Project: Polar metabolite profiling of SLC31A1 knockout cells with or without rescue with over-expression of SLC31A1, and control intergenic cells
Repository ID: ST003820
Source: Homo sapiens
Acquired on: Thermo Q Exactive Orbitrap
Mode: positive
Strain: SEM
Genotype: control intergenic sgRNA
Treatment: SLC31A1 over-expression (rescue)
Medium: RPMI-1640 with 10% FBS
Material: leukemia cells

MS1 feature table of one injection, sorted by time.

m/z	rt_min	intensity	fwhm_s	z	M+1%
128.118	3.99	1.5e6	21	-	-
474.010	3.99	1.4e6	37	1	20
119.081	3.99	1.4e6	21	-	-
158.190	3.99	1.3e6	24	-	-
103.050	3.99	1.3e6	16	-	-
513.021	3.99	8.2e5	13	-	-
191.068	3.99	5.0e5	27	-	-
197.128	3.99	4.2e5	32	-	-
479.946	3.99	3.6e5	44	-	-
174.099	3.99	3.0e5	29	-	-
208.097	3.99	2.5e5	38	-	-
103.087	4.02	2.2e6	11	-	-
215.103	4.02	1.4e6	67	-	-
117.066	4.02	1.4e6	6	-	-
284.070	4.02	1.2e6	8	-	-
128.082	4.02	1.2e6	6	-	-
225.069	4.02	1.1e6	6	-	-
115.050	4.02	8.9e5	16	-	-
309.065	4.02	7.1e5	6	-	-
142.097	4.02	6.7e5	6	-	-
85.040	4.02	5.9e5	48	-	-
153.077	4.02	5.6e5	6	-	-
268.104	4.02	4.6e5	19	-	-
321.065	4.02	2.9e5	41	-	-
217.082	4.07	7.9e5	21	-	-
338.019	4.07	4.1e5	52	-	-
215.066	4.07	3.5e5	51	-	-
448.977	4.10	1.2e6	59	-	-
469.202	4.10	4.9e5	29	-	-
258.080	4.10	4.7e5	59	-	-
257.113	4.10	3.4e5	25	-	-
238.180	4.13	6.4e5	22	-	-
249.130	4.13	6.3e5	24	-	-
259.115	4.13	5.0e5	21	-	-
188.078	4.13	3.4e5	22	-	-
449.969	4.13	3.1e5	56	-	-
95.024	4.13	2.7e5	10	-	-
112.050	4.18	1.2e6	16	-	-
87.092	4.18	1.1e6	6	-	-
203.103	4.18	4.3e5	35	-	-
180.087	4.21	1.8e6	30	1	8
138.055	4.21	4.7e5	16	-	-
113.035	4.21	4.7e5	17	-	-
222.079	4.21	3.7e5	59	-	-
217.104	4.23	2.5e6	24	1	7
180.077	4.23	1.1e6	22	-	-
147.088	4.23	6.1e5	16	-	-
161.056	4.23	4.8e5	17	-	-
241.028	4.26	9.6e5	22	-	-
161.038	4.26	5.9e5	13	-	-
284.070	4.26	5.9e5	22	-	-
117.066	4.26	5.7e5	14	-	-
230.066	4.26	4.7e5	35	-	-
446.011	4.26	3.7e5	52	-	-
134.117	4.26	3.4e5	25	-	-
159.088	4.26	3.1e5	17	-	-
89.071	4.26	2.7e5	19	-	-
143.027	4.29	8.8e5	14	-	-
410.941	4.29	8.5e5	57	-	-
74.060	4.29	8.1e5	19	-	-
140.107	4.29	5.5e5	19	-	-
445.952	4.29	3.2e5	56	-	-
124.050	4.29	3.1e5	16	-	-
179.081	4.29	2.5e5	52	-	-
335.106	4.31	1.9e6	71	-	-
127.032	4.31	7.7e5	19	-	-
107.060	4.31	4.4e5	29	-	-
228.093	4.31	3.9e5	38	-	-
158.038	4.34	6.0e5	14	-	-
141.012	4.34	2.5e5	14	-	-
124.063	4.37	2.6e5	17	-	-
164.092	4.39	6.4e5	27	-	-
336.110	4.39	3.9e5	73	-	-
260.986	4.39	2.5e5	16	-	-
112.039	4.42	5.6e5	16	-	-
158.064	4.42	4.8e5	41	-	-
137.059	4.42	4.0e5	14	-	-
146.117	4.42	3.9e5	30	-	-
246.114	4.42	3.7e5	54	-	-
491.984	4.44	4.4e5	95	-	-
187.071	4.44	3.3e5	19	-	-
97.076	4.47	1.8e6	13	-	-
225.069	4.47	6.5e5	8	-	-
116.082	4.47	2.4e5	13	-	-
247.115	4.50	3.6e5	22	-	-
218.139	4.52	1.3e6	33	1	11
338.342	4.52	6.0e5	71	-	-
457.201	4.55	6.5e5	32	1	16
173.092	4.58	1.3e6	27	1	7
114.062	4.58	2.6e5	8	-	-
241.028	4.60	1.6e6	11	-	-
791.968	4.60	1.3e6	13	1	30
294.054	4.60	1.2e6	11	-	-
225.069	4.60	9.4e5	13	-	-
241.064	4.60	8.5e5	21	-	-
115.087	4.60	8.5e5	13	-	-
267.043	4.60	7.3e5	14	-	-
282.054	4.60	3.7e5	13	-	-
308.070	4.60	2.9e5	14	-	-
85.076	4.63	2.1e6	6	-	-
